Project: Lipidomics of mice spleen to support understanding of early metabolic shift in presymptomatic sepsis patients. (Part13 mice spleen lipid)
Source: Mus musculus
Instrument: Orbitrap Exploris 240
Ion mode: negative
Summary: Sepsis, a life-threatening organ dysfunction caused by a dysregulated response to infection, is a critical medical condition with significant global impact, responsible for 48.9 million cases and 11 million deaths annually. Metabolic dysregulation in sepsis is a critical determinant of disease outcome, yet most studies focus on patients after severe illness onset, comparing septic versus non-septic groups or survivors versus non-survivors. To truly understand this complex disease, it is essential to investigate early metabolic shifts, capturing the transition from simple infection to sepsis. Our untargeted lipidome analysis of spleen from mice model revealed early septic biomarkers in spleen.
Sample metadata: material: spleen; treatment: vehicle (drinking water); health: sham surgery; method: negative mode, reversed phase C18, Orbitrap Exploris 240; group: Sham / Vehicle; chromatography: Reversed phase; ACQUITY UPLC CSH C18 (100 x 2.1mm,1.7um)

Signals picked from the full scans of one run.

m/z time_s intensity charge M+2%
805.195 633 2.3e5 - -
1079.172 633 2.3e5 1 -
201.071 633 2.2e5 - -
954.457 633 2.2e5 - -
826.496 633 2.2e5 - -
928.516 633 2.1e5 - -
770.550 633 1.7e5 - -
1047.239 634 6.0e5 1 -
1137.247 634 4.5e5 - -
1139.238 634 4.3e5 1 -
903.516 634 3.6e5 - -
851.511 634 2.8e5 1 -
1069.144 634 2.2e5 - -
803.195 634 2.1e5 - -
389.093 634 1.0e6 - -
1167.121 634 6.6e5 1 -
316.075 634 4.8e5 - -
1050.252 634 3.9e5 - -
203.082 634 3.0e5 - -
1038.227 634 2.0e5 - -
1029.142 634 1.9e5 - -
981.467 634 1.6e5 1 -
1174.151 635 4.1e5 - -
1140.080 635 2.5e5 - -
1017.151 635 1.6e5 - -
742.539 636 1.4e6 1 16
596.102 636 6.7e5 1 26
1111.106 636 5.6e5 - -
1165.124 636 5.6e5 1 -
1144.083 636 4.2e5 - -
1102.211 636 2.5e5 - -
1184.125 636 2.1e5 - -
750.543 636 2.0e5 - -
1067.219 636 1.9e5 - -
1132.122 636 1.8e5 - -
810.525 636 1.7e5 - -
1130.177 636 1.7e5 - -
956.121 636 1.7e5 1 -
1103.118 637 1.9e5 - -
595.101 638 9.9e5 - -
1025.168 638 7.8e5 - -
641.107 638 3.0e5 1 39
1113.147 638 2.6e5 - -
1141.083 638 2.6e5 - -
1145.083 638 2.4e5 - -
1069.216 638 1.8e5 - -
840.612 640 5.9e5 1 18
1143.084 640 3.7e5 - -
1102.115 640 2.2e5 - -
1130.112 640 2.0e5 - -
879.128 640 2.0e5 1 -
922.512 640 1.9e5 1 -
860.541 640 2.8e5 1 20
372.901 640 2.0e5 - -
1012.201 641 2.5e5 1 62
893.155 642 1.1e6 1 73
968.193 642 5.5e5 1 35
878.133 642 2.4e5 - -
249.978 643 1.1e6 - -
235.926 643 1.0e6 - -
239.949 643 6.4e5 - -
225.897 643 5.5e5 - -
803.104 643 3.3e5 1 66
241.946 643 2.4e5 - -
352.853 643 2.3e5 - -
231.932 643 2.2e5 - -
205.988 643 2.2e5 - -
227.894 643 2.1e5 - -
1149.091 643 1.6e5 1 -
965.195 643 9.8e5 1 88
875.145 643 4.5e5 1 68
1146.087 643 2.7e5 1 83
584.526 645 1.9e5 1 -
1136.064 645 1.8e5 1 -
1138.063 646 2.9e5 1 -
866.627 653 3.0e5 1 15
786.369 654 4.6e5 1 74
352.853 654 4.0e5 - -
996.077 654 3.6e5 1 100
231.931 654 3.6e5 - -
777.344 654 3.4e5 - -
988.046 654 2.4e5 1 51
227.894 654 1.9e5 - -
1006.108 654 1.8e5 1 -
987.049 654 1.6e5 - -
832.567 655 2.5e5 1 -
977.152 655 2.7e5 1 62
705.512 655 2.5e5 - -
746.137 655 1.8e5 1 -
818.591 656 2.2e5 1 -
778.338 657 6.9e5 1 37
776.340 657 6.8e5 - -
743.139 657 6.6e5 1 60
801.126 657 2.3e5 1 54
810.527 658 4.5e5 1 15
872.497 658 2.9e5 1 -
891.176 658 2.9e5 1 -
940.484 658 1.7e5 - -
777.473 658 1.8e5 1 -
299.002 659 3.3e5 - -
